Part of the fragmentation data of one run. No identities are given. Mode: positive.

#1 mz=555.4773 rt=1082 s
[294.678, 109]
[298.240, 84]
[334.243, 83]
[371.365, 164]
[379.168, 228]
[414.181, 146]
[422.740, 122]
[423.136, 303]
[449.213, 223]
[455.289, 84]
[467.227, 199]
[468.266, 98]
[491.178, 93]
[493.200, 137]
[494.221, 146]
[497.303, 129]
[508.227, 130]
[509.022, 104]
[511.184, 1000]
[512.192, 457]
[513.078, 270]
[515.214, 173]
[523.166, 120]
[530.459, 199]
[543.209, 82]
[550.460, 112]
[552.456, 83]
[553.181, 83]

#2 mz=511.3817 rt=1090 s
[215.106, 129]
[263.084, 152]
[278.084, 177]
[286.803, 194]
[327.134, 223]
[328.947, 143]
[342.272, 105]
[356.436, 156]
[362.111, 149]
[378.084, 140]
[379.091, 293]
[412.428, 114]
[419.366, 105]
[420.236, 173]
[421.397, 102]
[422.287, 173]
[449.131, 307]
[450.199, 192]
[467.209, 1000]
[468.235, 338]
[468.866, 154]
[470.274, 137]
[487.085, 186]
[489.400, 204]
[491.378, 297]
[492.410, 314]
[493.313, 178]
[509.235, 271]

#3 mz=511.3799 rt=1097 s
[202.897, 157]
[313.116, 106]
[317.086, 154]
[324.178, 90]
[377.320, 121]
[379.095, 197]
[382.178, 88]
[405.110, 110]
[412.835, 74]
[423.182, 182]
[430.067, 112]
[437.174, 216]
[449.150, 198]
[461.398, 98]
[463.393, 105]
[466.248, 109]
[467.237, 1000]
[468.209, 167]
[473.368, 87]
[475.678, 201]
[476.522, 77]
[480.400, 77]
[489.098, 124]
[490.084, 200]
[491.295, 85]
[492.962, 183]
[494.181, 79]
[509.408, 136]

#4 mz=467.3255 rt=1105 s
[177.092, 209]
[291.102, 203]
[323.990, 151]
[335.192, 117]
[361.227, 173]
[363.209, 116]
[376.429, 177]
[379.202, 235]
[392.836, 197]
[393.155, 115]
[405.000, 117]
[405.984, 144]
[407.988, 194]
[414.178, 143]
[419.698, 130]
[423.124, 1000]
[424.168, 129]
[425.116, 198]
[428.179, 118]
[437.054, 122]
[439.679, 156]
[443.089, 316]
[445.126, 115]
[445.317, 133]
[448.327, 119]
[456.022, 126]
[458.367, 126]
[464.678, 121]

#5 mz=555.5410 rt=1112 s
[302.053, 112]
[347.219, 144]
[362.745, 164]
[379.089, 207]
[405.199, 247]
[423.214, 183]
[449.237, 214]
[455.167, 268]
[456.227, 114]
[457.273, 194]
[467.221, 252]
[474.397, 125]
[492.256, 361]
[493.184, 273]
[493.346, 200]
[495.024, 506]
[497.148, 110]
[504.709, 136]
[508.686, 288]
[511.180, 1000]
[512.092, 168]
[513.180, 203]
[513.690, 249]
[524.428, 135]
[525.209, 137]
[537.166, 113]
[538.116, 178]
[550.491, 117]

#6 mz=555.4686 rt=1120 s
[261.004, 368]
[326.053, 162]
[361.245, 217]
[361.842, 410]
[362.875, 532]
[363.777, 163]
[386.459, 171]
[393.178, 146]
[423.140, 299]
[433.226, 162]
[434.991, 154]
[455.212, 556]
[492.242, 156]
[493.226, 626]
[499.148, 375]
[509.262, 240]
[510.730, 176]
[511.211, 1000]
[512.135, 159]
[521.616, 315]
[522.839, 154]
[526.024, 231]
[528.622, 447]
[530.897, 178]
[536.212, 344]
[536.651, 330]
[539.366, 294]
[555.470, 143]

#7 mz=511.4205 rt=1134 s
[268.116, 209]
[290.278, 287]
[361.173, 438]
[413.271, 223]
[422.936, 247]
[423.155, 256]
[432.803, 251]
[452.741, 337]
[453.231, 406]
[466.902, 188]
[467.165, 1000]
[467.705, 326]
[468.080, 247]
[470.159, 421]
[471.531, 383]
[471.961, 268]
[474.813, 304]
[479.053, 191]
[482.068, 206]
[487.369, 188]
[489.011, 281]
[490.771, 206]
[493.913, 488]
[495.229, 216]
[501.994, 231]
[503.924, 244]
[505.659, 373]
[506.397, 193]

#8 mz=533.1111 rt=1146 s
[177.107, 786]
[189.044, 417]
[195.086, 382]
[215.092, 644]
[215.826, 219]
[227.147, 219]
[239.021, 255]
[251.150, 387]
[258.928, 241]
[283.115, 530]
[295.157, 646]
[296.121, 238]
[325.152, 492]
[339.187, 257]
[371.059, 207]
[383.043, 421]
[401.190, 286]
[445.045, 357]
[445.304, 425]
[446.213, 393]
[471.928, 353]
[489.313, 1000]
[489.866, 259]
[493.117, 222]
[497.434, 289]
[512.460, 524]
[515.763, 225]
[516.393, 510]

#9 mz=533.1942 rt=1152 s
[177.075, 534]
[187.147, 219]
[208.886, 179]
[215.009, 1000]
[221.150, 230]
[233.181, 265]
[239.049, 480]
[283.058, 270]
[295.210, 387]
[339.225, 312]
[340.022, 194]
[347.241, 195]
[357.200, 262]
[362.866, 245]
[383.154, 584]
[401.177, 356]
[427.150, 326]
[445.167, 625]
[468.710, 180]
[489.169, 683]
[493.061, 301]
[512.750, 211]
[513.423, 237]
[514.178, 218]
[515.076, 250]
[515.295, 359]
[515.499, 209]
[515.753, 229]

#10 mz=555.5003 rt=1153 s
[186.959, 266]
[217.054, 392]
[257.053, 238]
[286.990, 175]
[330.847, 306]
[361.178, 221]
[424.272, 233]
[428.803, 181]
[438.117, 424]
[440.710, 312]
[449.116, 395]
[467.174, 536]
[507.991, 546]
[511.119, 524]
[511.527, 217]
[512.299, 585]
[513.187, 256]
[519.366, 403]
[523.334, 392]
[526.146, 286]
[527.647, 170]
[530.778, 494]
[531.616, 134]
[534.491, 220]
[535.125, 231]
[537.343, 330]
[538.710, 1000]
[543.678, 144]

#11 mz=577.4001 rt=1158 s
[170.945, 210]
[177.072, 355]
[189.116, 359]
[195.089, 360]
[214.976, 531]
[220.747, 286]
[221.126, 520]
[233.048, 363]
[238.928, 332]
[259.967, 300]
[264.963, 219]
[283.202, 502]
[295.107, 367]
[327.153, 378]
[383.096, 303]
[401.222, 254]
[427.130, 244]
[444.334, 219]
[471.045, 254]
[489.208, 833]
[490.200, 310]
[494.575, 212]
[515.280, 229]
[524.147, 226]
[533.182, 1000]
[557.841, 214]
[559.057, 223]
[560.254, 230]

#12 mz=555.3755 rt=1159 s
[328.772, 206]
[333.147, 326]
[373.866, 280]
[395.428, 178]
[398.053, 376]
[422.084, 534]
[423.209, 222]
[445.678, 227]
[451.803, 274]
[469.084, 177]
[480.397, 214]
[492.289, 390]
[493.200, 538]
[496.526, 399]
[499.466, 417]
[505.335, 192]
[507.773, 172]
[511.133, 1000]
[511.305, 664]
[512.121, 174]
[513.616, 461]
[521.366, 339]
[521.595, 184]
[532.210, 217]
[536.463, 462]
[537.367, 215]
[542.397, 821]
[547.736, 411]

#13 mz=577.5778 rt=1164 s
[177.028, 849]
[189.054, 312]
[215.044, 470]
[231.005, 257]
[232.746, 238]
[239.121, 561]
[251.134, 267]
[283.156, 583]
[295.064, 246]
[339.098, 482]
[383.119, 808]
[401.207, 567]
[427.162, 264]
[428.334, 213]
[457.459, 226]
[473.303, 328]
[481.087, 205]
[489.215, 833]
[504.414, 354]
[525.459, 205]
[533.209, 1000]
[534.115, 252]
[543.096, 337]
[548.775, 388]
[558.166, 278]
[559.315, 314]
[560.322, 431]
[566.803, 213]

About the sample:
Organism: Fungi
Acquired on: amaZon X
Preparation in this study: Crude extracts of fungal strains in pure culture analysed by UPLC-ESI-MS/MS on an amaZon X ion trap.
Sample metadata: material: crude extract of pure fungal culture; method: UPLC-ESI-MS/MS, amaZon X; setting: root endosphere isolate
Study: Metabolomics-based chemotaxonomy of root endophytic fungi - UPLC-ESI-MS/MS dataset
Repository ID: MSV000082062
